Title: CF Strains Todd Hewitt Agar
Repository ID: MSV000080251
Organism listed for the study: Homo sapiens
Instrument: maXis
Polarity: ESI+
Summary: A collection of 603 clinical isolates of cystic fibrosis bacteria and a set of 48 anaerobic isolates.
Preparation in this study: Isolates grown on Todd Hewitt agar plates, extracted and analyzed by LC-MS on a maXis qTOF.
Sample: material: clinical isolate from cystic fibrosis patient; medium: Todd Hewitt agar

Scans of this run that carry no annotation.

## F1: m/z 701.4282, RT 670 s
(87.047 11%)
(107.968 9%)
(115.073 8%)
(117.092 10%)
(158.115 8%)
(176.058 9%)
(177.117 10%)
(200.131 8%)
(203.124 8%)
(233.116 8%)
(265.145 8%)
(281.220 8%)
(312.323 9%)
(351.723 11%)
(371.726 8%)
(457.272 8%)
(487.320 8%)
(505.041 9%)
(518.985 12%)
(532.982 8%)
(567.338 8%)
(613.651 8%)
(643.357 10%)
(691.774 8%)
(698.974 21%)
(699.414 100%)
(699.582 9%)
(701.438 11%)

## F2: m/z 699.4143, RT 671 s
(89.062 7%)
(115.117 5%)
(117.112 6%)
(149.135 7%)
(175.128 8%)
(176.081 6%)
(177.114 6%)
(181.954 5%)
(185.129 5%)
(186.129 7%)
(188.073 6%)
(255.164 6%)
(275.123 7%)
(298.287 5%)
(302.006 6%)
(312.305 5%)
(332.219 5%)
(557.372 6%)
(562.471 5%)
(589.297 9%)
(590.308 8%)
(592.323 5%)
(645.365 12%)
(646.916 6%)
(647.371 6%)
(661.943 5%)
(663.755 7%)
(699.414 100%)

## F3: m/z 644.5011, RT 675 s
(120.988 26%)
(139.073 21%)
(143.073 20%)
(151.034 19%)
(165.089 20%)
(193.048 44%)
(195.065 29%)
(211.058 31%)
(213.076 100%)
(213.107 21%)
(214.074 33%)
(231.081 20%)
(254.909 19%)
(305.181 19%)
(339.178 19%)
(391.279 77%)
(392.280 44%)
(423.202 22%)
(423.253 25%)
(442.806 19%)
(511.488 20%)
(535.319 80%)
(536.321 26%)
(587.585 20%)
(629.477 19%)
(641.915 20%)
(642.438 24%)
(642.920 24%)

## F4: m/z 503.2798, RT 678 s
(134.016 12%)
(135.118 14%)
(137.129 14%)
(162.994 14%)
(177.122 11%)
(184.977 11%)
(216.931 10%)
(225.109 13%)
(270.941 10%)
(293.134 13%)
(306.931 10%)
(329.116 12%)
(358.194 10%)
(360.213 11%)
(371.157 17%)
(389.191 14%)
(399.245 12%)
(457.287 18%)
(458.277 21%)
(459.283 13%)
(460.307 10%)
(460.486 14%)
(461.215 10%)
(500.466 11%)
(500.871 14%)
(501.353 16%)
(501.412 24%)
(503.278 100%)

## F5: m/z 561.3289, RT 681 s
(80.951 17%)
(105.065 12%)
(140.056 13%)
(158.964 15%)
(162.047 12%)
(176.140 12%)
(178.021 14%)
(184.891 14%)
(200.066 13%)
(211.096 12%)
(222.125 15%)
(243.157 12%)
(260.037 12%)
(282.278 27%)
(299.301 16%)
(310.317 12%)
(321.140 15%)
(327.185 13%)
(376.155 14%)
(449.275 12%)
(450.333 12%)
(457.291 12%)
(461.227 13%)
(471.107 14%)
(515.310 19%)
(559.386 53%)
(559.513 99%)
(561.326 100%)

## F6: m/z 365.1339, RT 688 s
(144.092 100%)
(147.078 86%)
(161.018 82%)
(162.038 66%)
(162.999 80%)
(176.062 66%)
(177.066 83%)
(183.181 52%)
(184.888 68%)
(260.837 95%)
(270.247 48%)
(275.053 54%)
(319.135 91%)
(322.311 75%)
(363.173 45%)
(363.321 77%)

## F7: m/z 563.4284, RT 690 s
(90.978 14%)
(109.103 15%)
(135.005 24%)
(158.959 17%)
(162.997 13%)
(200.950 14%)
(256.905 15%)
(268.832 16%)
(281.296 22%)
(282.286 29%)
(310.310 24%)
(310.347 14%)
(322.919 16%)
(331.253 15%)
(337.164 17%)
(339.166 14%)
(357.153 15%)
(451.296 20%)
(452.294 13%)
(480.238 19%)
(515.329 19%)
(560.387 17%)
(560.521 14%)
(561.324 100%)
(561.435 13%)
(561.526 22%)
(561.869 14%)
(563.432 54%)

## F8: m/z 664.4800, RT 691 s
(89.058 11%)
(132.990 10%)
(145.092 12%)
(177.115 9%)
(200.114 10%)
(204.994 10%)
(215.143 10%)
(218.916 14%)
(226.076 11%)
(227.095 10%)
(239.134 10%)
(242.286 9%)
(254.292 10%)
(283.318 10%)
(357.233 10%)
(421.976 9%)
(440.106 11%)
(441.300 10%)
(456.330 10%)
(481.306 9%)
(497.272 9%)
(532.822 9%)
(601.436 9%)
(603.442 12%)
(660.501 14%)
(661.466 100%)
(662.469 99%)
(664.481 22%)

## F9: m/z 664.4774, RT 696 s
(86.950 29%)
(101.062 21%)
(131.070 25%)
(146.856 26%)
(200.123 26%)
(212.242 24%)
(214.105 24%)
(214.158 26%)
(215.136 30%)
(216.920 24%)
(229.143 21%)
(235.155 27%)
(242.286 27%)
(244.161 25%)
(288.938 23%)
(311.289 43%)
(338.046 23%)
(445.729 22%)
(464.532 21%)
(495.566 23%)
(607.414 22%)
(608.389 35%)
(621.347 22%)
(658.485 28%)
(661.460 100%)
(662.301 23%)
(662.474 47%)
(664.479 88%)

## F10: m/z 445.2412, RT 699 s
(90.977 14%)
(101.069 9%)
(125.018 14%)
(158.966 14%)
(162.997 10%)
(176.063 15%)
(192.777 12%)
(193.054 10%)
(204.914 13%)
(218.919 10%)
(271.141 9%)
(299.139 11%)
(311.241 8%)
(315.898 10%)
(341.196 11%)
(342.199 9%)
(357.191 14%)
(365.325 10%)
(370.316 10%)
(399.240 50%)
(400.243 14%)
(442.318 10%)
(443.236 9%)
(443.284 14%)
(443.339 17%)
(443.405 26%)
(443.456 10%)
(445.238 100%)

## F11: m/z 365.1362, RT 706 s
(97.092 100%)
(161.099 58%)
(166.159 79%)
(183.182 69%)
(184.173 96%)
(254.139 70%)
(256.044 78%)
(278.132 67%)
(298.311 54%)
(324.331 75%)
(349.322 84%)
(363.201 63%)
(365.136 58%)

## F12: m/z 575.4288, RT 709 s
(121.102 14%)
(121.953 19%)
(130.155 13%)
(189.160 8%)
(195.062 17%)
(235.164 20%)
(277.218 20%)
(281.161 12%)
(297.104 13%)
(299.294 14%)
(302.218 8%)
(309.190 16%)
(333.214 13%)
(335.759 9%)
(393.753 10%)
(421.237 16%)
(463.308 10%)
(517.430 10%)
(517.466 9%)
(520.255 10%)
(527.365 18%)
(535.441 12%)
(570.720 14%)
(572.512 12%)
(573.290 11%)
(573.366 24%)
(573.522 31%)
(575.427 100%)

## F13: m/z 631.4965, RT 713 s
(101.059 16%)
(117.086 11%)
(145.099 15%)
(226.953 11%)
(255.161 12%)
(282.158 11%)
(371.162 14%)
(414.964 13%)
(418.249 15%)
(418.300 15%)
(451.906 14%)
(469.425 13%)
(472.812 11%)
(474.314 71%)
(475.317 44%)
(530.374 59%)
(531.377 25%)
(532.387 15%)
(586.438 100%)
(587.440 19%)
(587.625 12%)
(588.447 11%)
(593.558 13%)
(628.746 14%)
(629.087 14%)
(629.669 12%)
(629.769 12%)
(629.899 15%)

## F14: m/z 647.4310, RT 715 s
(113.135 4%)
(117.093 3%)
(175.136 4%)
(296.768 3%)
(358.967 3%)
(389.252 3%)
(403.755 4%)
(458.306 4%)
(459.311 3%)
(497.656 4%)
(517.464 3%)
(519.574 4%)
(550.751 3%)
(553.273 3%)
(592.367 4%)
(607.329 4%)
(608.181 4%)
(608.309 4%)
(608.421 100%)
(608.488 6%)
(609.424 37%)
(609.771 4%)
(610.423 6%)
(615.429 3%)
(645.486 8%)
(645.536 4%)
(647.427 14%)

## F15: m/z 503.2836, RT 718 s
(82.948 16%)
(116.992 13%)
(163.005 18%)
(184.889 13%)
(191.144 13%)
(192.196 13%)
(198.080 15%)
(225.005 11%)
(229.085 11%)
(238.212 16%)
(249.154 14%)
(252.864 15%)
(260.931 13%)
(305.217 15%)
(351.015 13%)
(373.164 11%)
(399.305 12%)
(431.226 10%)
(443.372 17%)
(458.267 12%)
(459.264 12%)
(473.266 16%)
(475.301 13%)
(483.457 15%)
(501.375 35%)
(501.423 13%)
(501.461 26%)
(503.283 100%)

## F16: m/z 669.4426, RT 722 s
(63.910 10%)
(87.042 10%)
(89.047 8%)
(101.064 8%)
(107.971 8%)
(115.078 9%)
(132.105 8%)
(183.132 8%)
(194.026 8%)
(209.091 10%)
(210.047 9%)
(222.876 9%)
(274.930 9%)
(283.268 9%)
(312.303 16%)
(396.749 8%)
(415.291 11%)
(508.871 8%)
(517.472 10%)
(553.299 11%)
(627.430 11%)
(648.083 10%)
(666.549 9%)
(666.588 8%)
(667.556 9%)
(667.631 9%)
(667.801 9%)
(669.442 100%)

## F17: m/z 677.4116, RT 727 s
(80.950 13%)
(115.080 13%)
(115.962 15%)
(121.076 12%)
(123.983 12%)
(186.116 19%)
(193.043 13%)
(206.894 14%)
(218.916 14%)
(219.163 13%)
(226.955 12%)
(292.238 11%)
(323.244 11%)
(341.222 11%)
(389.382 16%)
(416.972 12%)
(419.236 12%)
(494.443 12%)
(534.420 12%)
(551.318 15%)
(571.261 13%)
(643.740 16%)
(660.350 11%)
(674.493 21%)
(674.989 20%)
(675.443 13%)
(675.619 12%)
(677.413 100%)

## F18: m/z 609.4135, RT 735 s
(87.051 23%)
(164.924 13%)
(167.804 17%)
(176.066 23%)
(186.121 18%)
(208.895 15%)
(226.957 13%)
(229.151 18%)
(243.945 14%)
(244.050 14%)
(264.059 15%)
(271.982 14%)
(279.224 18%)
(291.206 15%)
(333.987 16%)
(336.923 14%)
(368.915 14%)
(370.176 14%)
(384.015 15%)
(427.326 13%)
(532.405 13%)
(576.099 19%)
(601.758 18%)
(606.439 17%)
(607.365 16%)
(607.420 14%)
(607.531 22%)
(609.414 100%)

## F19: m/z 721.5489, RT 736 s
(87.043 21%)
(117.090 20%)
(132.105 19%)
(197.116 23%)
(200.120 27%)
(203.135 24%)
(245.182 22%)
(261.231 21%)
(294.131 25%)
(306.138 43%)
(329.302 19%)
(351.735 20%)
(429.285 19%)
(436.258 31%)
(437.940 21%)
(456.177 19%)
(487.319 20%)
(496.292 42%)
(523.284 19%)
(548.394 27%)
(551.368 20%)
(551.401 20%)
(608.418 34%)
(623.400 24%)
(688.605 22%)
(718.557 22%)
(719.511 30%)
(721.550 100%)

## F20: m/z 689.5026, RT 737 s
(133.086 13%)
(243.287 15%)
(243.941 20%)
(311.298 12%)
(320.238 16%)
(372.244 11%)
(402.267 13%)
(417.333 14%)
(443.503 14%)
(456.737 13%)
(458.298 16%)
(465.242 14%)
(467.202 14%)
(474.166 15%)
(494.155 13%)
(497.262 12%)
(504.287 13%)
(505.359 13%)
(518.257 11%)
(577.369 46%)
(578.364 11%)
(632.437 12%)
(648.014 14%)
(683.059 18%)
(686.439 36%)
(687.427 14%)
(687.941 13%)
(689.503 100%)

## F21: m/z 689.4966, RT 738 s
(97.100 11%)
(135.003 9%)
(221.139 12%)
(226.950 9%)
(238.148 10%)
(242.287 20%)
(255.218 13%)
(291.864 10%)
(293.936 11%)
(299.311 9%)
(357.135 11%)
(447.265 10%)
(448.241 11%)
(543.455 10%)
(571.926 9%)
(577.360 23%)
(578.386 12%)
(620.534 12%)
(663.955 14%)
(669.452 13%)
(685.452 14%)
(686.441 27%)
(686.497 11%)
(686.547 16%)
(687.461 18%)
(687.511 13%)
(687.560 13%)
(689.493 100%)

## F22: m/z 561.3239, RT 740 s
(99.118 17%)
(107.968 19%)
(108.966 13%)
(122.014 12%)
(158.969 13%)
(184.897 10%)
(201.096 10%)
(229.006 10%)
(233.912 13%)
(243.292 16%)
(258.110 13%)
(261.075 17%)
(267.266 12%)
(308.295 13%)
(313.014 11%)
(417.088 11%)
(457.272 17%)
(499.738 12%)
(507.330 11%)
(515.326 18%)
(516.309 24%)
(521.020 10%)
(558.498 16%)
(559.175 11%)
(559.311 21%)
(559.371 100%)
(559.515 44%)
(561.325 82%)

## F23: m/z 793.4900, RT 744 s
(99.080 17%)
(117.090 27%)
(124.086 18%)
(130.155 17%)
(132.106 15%)
(158.961 17%)
(241.132 17%)
(269.816 14%)
(274.176 15%)
(331.910 16%)
(338.245 18%)
(351.211 14%)
(369.241 19%)
(460.310 18%)
(497.255 22%)
(497.286 15%)
(606.366 15%)
(623.243 18%)
(663.445 16%)
(694.481 15%)
(706.979 15%)
(721.579 15%)
(734.829 17%)
(756.504 15%)
(789.533 17%)
(790.573 40%)
(791.579 34%)
(793.491 100%)

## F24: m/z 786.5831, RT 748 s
(98.924 18%)
(98.981 14%)
(177.114 15%)
(181.081 13%)
(186.126 19%)
(197.121 12%)
(203.145 12%)
(206.888 12%)
(233.176 12%)
(237.109 15%)
(249.106 12%)
(284.275 15%)
(291.221 12%)
(342.217 19%)
(348.193 13%)
(383.935 14%)
(389.257 12%)
(411.234 19%)
(453.242 16%)
(455.013 15%)
(456.829 14%)
(458.790 14%)
(499.378 13%)
(504.857 13%)
(513.248 12%)
(601.599 13%)
(784.564 15%)
(786.583 100%)

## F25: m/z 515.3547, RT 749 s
(107.969 14%)
(161.023 11%)
(163.002 13%)
(172.032 11%)
(176.067 11%)
(184.888 11%)
(201.093 13%)
(201.177 16%)
(210.146 12%)
(223.882 11%)
(226.951 14%)
(256.262 21%)
(257.269 11%)
(275.271 11%)
(284.277 10%)
(305.053 10%)
(331.349 15%)
(342.861 11%)
(411.262 10%)
(415.810 10%)
(423.290 14%)
(427.793 13%)
(459.437 11%)
(469.321 13%)
(487.156 13%)
(512.500 16%)
(513.421 11%)
(515.354 100%)

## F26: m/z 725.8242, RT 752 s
(87.044 15%)
(117.090 13%)
(117.148 13%)
(145.084 14%)
(173.152 13%)
(175.132 18%)
(197.114 14%)
(200.120 15%)
(203.129 21%)
(215.145 14%)
(216.946 17%)
(233.170 22%)
(255.169 13%)
(258.160 14%)
(267.174 15%)
(273.183 13%)
(286.865 16%)
(291.209 17%)
(396.972 13%)
(515.321 15%)
(546.312 14%)
(568.923 14%)
(641.933 13%)
(665.208 12%)
(679.435 20%)
(685.433 100%)
(685.500 18%)
(725.818 12%)

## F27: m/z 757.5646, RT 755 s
(87.047 13%)
(99.082 15%)
(115.075 14%)
(115.111 12%)
(117.097 15%)
(186.123 18%)
(226.940 11%)
(243.158 14%)
(279.957 12%)
(319.213 12%)
(367.227 11%)
(399.234 13%)
(401.189 13%)
(417.274 15%)
(421.206 12%)
(432.219 11%)
(432.310 13%)
(476.387 14%)
(505.343 14%)
(510.311 16%)
(515.376 13%)
(549.173 12%)
(622.469 15%)
(677.430 15%)
(707.455 12%)
(748.352 13%)
(754.668 13%)
(757.567 100%)

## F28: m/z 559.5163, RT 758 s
(81.077 23%)
(90.978 56%)
(134.092 23%)
(135.005 23%)
(139.070 24%)
(158.965 21%)
(161.022 18%)
(172.979 18%)
(184.891 24%)
(216.924 20%)
(218.074 20%)
(232.890 21%)
(341.022 21%)
(346.776 18%)
(356.892 20%)
(357.148 23%)
(371.172 18%)
(377.020 36%)
(400.237 23%)
(429.038 19%)
(443.747 19%)
(471.276 24%)
(473.289 21%)
(516.317 20%)
(525.338 29%)
(557.423 44%)
(557.480 25%)
(559.509 100%)

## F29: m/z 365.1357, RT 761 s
(90.976 68%)
(104.849 79%)
(129.904 89%)
(158.981 59%)
(161.023 79%)
(162.112 77%)
(183.184 73%)
(184.200 91%)
(184.900 95%)
(226.953 93%)
(235.066 66%)
(253.170 100%)
(313.289 91%)
(324.319 82%)
(349.322 57%)
(365.136 89%)

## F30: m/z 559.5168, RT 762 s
(115.082 53%)
(131.087 37%)
(148.936 51%)
(149.014 38%)
(162.047 43%)
(195.059 33%)
(216.926 34%)
(218.913 35%)
(242.274 34%)
(255.228 38%)
(257.283 31%)
(261.044 33%)
(263.207 35%)
(311.298 34%)
(323.105 42%)
(359.144 37%)
(388.370 31%)
(391.326 31%)
(457.275 40%)
(469.218 35%)
(505.314 34%)
(507.380 32%)
(513.431 34%)
(515.315 63%)
(516.337 38%)
(557.490 50%)
(557.539 37%)
(559.515 100%)

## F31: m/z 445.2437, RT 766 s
(82.947 8%)
(90.975 8%)
(133.089 8%)
(140.956 7%)
(158.962 8%)
(161.024 7%)
(175.047 10%)
(176.059 7%)
(184.890 6%)
(197.178 8%)
(241.048 7%)
(244.057 10%)
(275.131 8%)
(283.152 7%)
(284.248 7%)
(308.957 7%)
(314.150 8%)
(341.211 10%)
(344.205 8%)
(358.212 7%)
(385.186 7%)
(399.237 24%)
(400.239 9%)
(442.396 7%)
(443.303 10%)
(443.341 19%)
(443.463 9%)
(445.242 100%)

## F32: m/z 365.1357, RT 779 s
(95.085 97%)
(116.887 66%)
(125.145 64%)
(180.167 76%)
(183.187 100%)
(184.894 67%)
(238.255 93%)
(307.158 53%)
(314.980 52%)
(324.330 62%)
(325.324 71%)
(338.342 60%)

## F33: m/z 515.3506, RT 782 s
(107.969 7%)
(143.017 12%)
(146.914 8%)
(147.052 7%)
(158.961 9%)
(162.051 14%)
(177.058 12%)
(256.263 8%)
(257.271 11%)
(259.112 9%)
(283.258 22%)
(284.267 8%)
(284.304 9%)
(287.154 10%)
(313.189 9%)
(318.985 7%)
(324.122 11%)
(371.302 7%)
(378.218 10%)
(378.898 7%)
(389.253 8%)
(439.223 9%)
(471.272 8%)
(471.302 9%)
(495.815 11%)
(512.489 8%)
(513.412 18%)
(515.351 100%)

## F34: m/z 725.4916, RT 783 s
(87.045 23%)
(117.088 8%)
(139.075 11%)
(176.062 8%)
(177.111 8%)
(200.121 9%)
(216.922 9%)
(229.131 10%)
(242.291 10%)
(257.167 11%)
(258.163 9%)
(267.174 10%)
(273.196 11%)
(284.908 9%)
(304.986 9%)
(326.887 11%)
(341.188 10%)
(376.202 7%)
(395.234 7%)
(401.216 9%)
(479.872 8%)
(524.353 12%)
(682.296 8%)
(685.431 100%)
(685.549 8%)
(686.436 38%)
(687.441 15%)
(723.563 7%)

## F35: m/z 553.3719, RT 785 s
(80.948 12%)
(90.978 11%)
(160.909 10%)
(163.029 14%)
(176.068 14%)
(177.013 12%)
(211.144 12%)
(226.947 11%)
(233.170 12%)
(256.243 16%)
(283.273 16%)
(297.030 16%)
(297.846 13%)
(298.262 15%)
(298.349 11%)
(311.303 11%)
(313.177 25%)
(315.290 14%)
(316.099 12%)
(376.735 12%)
(407.188 13%)
(441.005 12%)
(449.187 12%)
(497.220 11%)
(548.689 11%)
(550.626 100%)
(551.352 42%)
(551.628 52%)

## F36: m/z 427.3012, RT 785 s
(90.975 17%)
(137.039 15%)
(158.964 35%)
(176.086 12%)
(210.053 17%)
(219.106 9%)
(219.200 7%)
(226.954 5%)
(246.187 18%)
(311.293 11%)
(324.713 9%)
(355.242 11%)
(357.141 9%)
(359.157 17%)
(361.240 19%)
(367.356 20%)
(371.157 12%)
(386.158 13%)
(390.251 12%)
(391.355 9%)
(408.268 12%)
(424.475 12%)
(425.292 14%)
(425.333 15%)
(425.419 11%)
(427.299 100%)

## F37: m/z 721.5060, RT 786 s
(115.073 13%)
(120.984 13%)
(156.134 11%)
(162.049 11%)
(175.130 11%)
(177.109 10%)
(187.128 18%)
(204.132 11%)
(242.923 12%)
(259.171 10%)
(352.902 11%)
(387.234 11%)
(388.256 11%)
(389.251 12%)
(440.113 11%)
(478.104 11%)
(491.462 11%)
(537.397 11%)
(538.401 12%)
(557.343 11%)
(577.563 11%)
(582.835 12%)
(607.393 16%)
(608.385 12%)
(663.458 23%)
(685.437 100%)
(705.967 11%)
(719.425 14%)

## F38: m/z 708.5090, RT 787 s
(216.922 8%)
(291.231 8%)
(322.161 7%)
(350.163 8%)
(360.157 7%)
(368.817 7%)
(440.202 6%)
(495.211 6%)
(495.263 51%)
(496.270 18%)
(497.290 9%)
(504.754 7%)
(506.363 7%)
(519.903 7%)
(533.012 8%)
(551.328 84%)
(552.330 29%)
(564.503 6%)
(607.390 100%)
(608.395 31%)
(609.398 12%)
(643.576 7%)
(663.452 83%)
(664.457 47%)
(665.455 6%)
(705.501 9%)
(705.543 12%)
(706.145 7%)

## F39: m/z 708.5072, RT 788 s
(109.017 4%)
(188.102 4%)
(226.953 6%)
(277.060 4%)
(277.242 4%)
(296.971 4%)
(297.317 4%)
(313.023 4%)
(366.297 4%)
(376.861 4%)
(383.139 8%)
(439.197 8%)
(495.262 52%)
(496.266 26%)
(497.271 7%)
(551.324 87%)
(552.330 45%)
(553.333 8%)
(554.186 4%)
(607.387 100%)
(607.638 4%)
(608.392 58%)
(609.391 11%)
(610.427 4%)
(663.451 69%)
(664.452 41%)
(665.450 13%)
(666.454 5%)

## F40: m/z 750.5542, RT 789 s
(88.113 16%)
(117.096 22%)
(158.967 29%)
(162.044 17%)
(184.882 23%)
(205.123 18%)
(226.949 40%)
(276.949 17%)
(303.246 18%)
(352.810 17%)
(359.906 16%)
(493.586 17%)
(495.259 20%)
(551.323 22%)
(552.334 21%)
(553.336 20%)
(607.384 29%)
(608.394 28%)
(609.390 21%)
(663.457 100%)
(664.466 60%)
(665.463 33%)
(685.426 25%)
(686.426 27%)
(747.568 38%)
(748.475 18%)
(748.571 27%)
(750.565 17%)

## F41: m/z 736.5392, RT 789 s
(147.114 18%)
(167.921 20%)
(171.190 18%)
(175.129 18%)
(226.948 100%)
(228.948 17%)
(404.783 16%)
(407.307 18%)
(420.877 17%)
(438.281 17%)
(439.228 19%)
(468.195 24%)
(516.313 20%)
(551.326 38%)
(553.333 17%)
(571.095 21%)
(581.110 17%)
(597.483 17%)
(607.378 40%)
(663.443 25%)
(664.452 23%)
(665.457 16%)
(690.446 20%)
(700.701 19%)
(710.476 20%)
(733.998 21%)
(734.523 26%)
(736.542 19%)

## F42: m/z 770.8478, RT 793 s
(90.982 14%)
(110.076 12%)
(111.092 18%)
(154.010 14%)
(158.965 21%)
(158.993 13%)
(160.970 15%)
(176.065 17%)
(226.951 100%)
(226.984 14%)
(294.938 22%)
(298.015 16%)
(355.869 14%)
(362.923 93%)
(371.180 15%)
(375.120 13%)
(428.981 13%)
(430.911 67%)
(432.912 13%)
(443.882 13%)
(497.269 14%)
(519.106 14%)
(525.762 15%)
(566.881 16%)
(569.777 13%)
(634.871 12%)
(685.444 18%)
(705.511 14%)

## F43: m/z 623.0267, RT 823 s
(202.103 51%)
(237.001 49%)
(254.126 49%)
(269.947 48%)
(272.727 44%)
(321.968 50%)
(380.984 59%)
(387.852 58%)
(389.965 47%)
(396.873 45%)
(410.210 56%)
(415.976 52%)
(429.929 61%)
(430.193 60%)
(434.289 62%)
(452.264 45%)
(452.755 43%)
(460.179 77%)
(468.876 74%)
(471.553 53%)
(473.831 44%)
(477.991 77%)
(511.983 53%)
(526.679 46%)
(540.011 61%)
(548.908 49%)
(606.382 53%)
(623.028 100%)

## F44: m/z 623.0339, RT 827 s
(311.265 29%)
(385.339 26%)
(396.802 27%)
(401.995 26%)
(404.170 30%)
(414.389 21%)
(434.915 27%)
(438.346 30%)
(440.889 22%)
(454.822 30%)
(455.445 25%)
(456.005 21%)
(473.014 26%)
(474.949 24%)
(484.283 21%)
(505.500 21%)
(511.246 29%)
(513.627 24%)
(514.181 28%)
(518.812 23%)
(525.886 24%)
(534.869 25%)
(558.008 20%)
(577.825 22%)
(599.773 23%)
(608.715 19%)
(617.610 21%)
(623.030 100%)

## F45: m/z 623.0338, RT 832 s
(239.045 52%)
(304.995 69%)
(328.959 58%)
(353.954 57%)
(354.005 50%)
(366.832 75%)
(379.899 59%)
(383.835 49%)
(394.975 63%)
(413.431 47%)
(414.288 51%)
(416.123 54%)
(416.922 59%)
(419.011 50%)
(430.904 73%)
(431.477 52%)
(439.176 58%)
(441.219 66%)
(447.429 48%)
(476.137 69%)
(477.023 52%)
(496.898 55%)
(504.509 51%)
(507.071 48%)
(539.995 100%)
(554.742 56%)
(558.025 57%)
(623.036 56%)
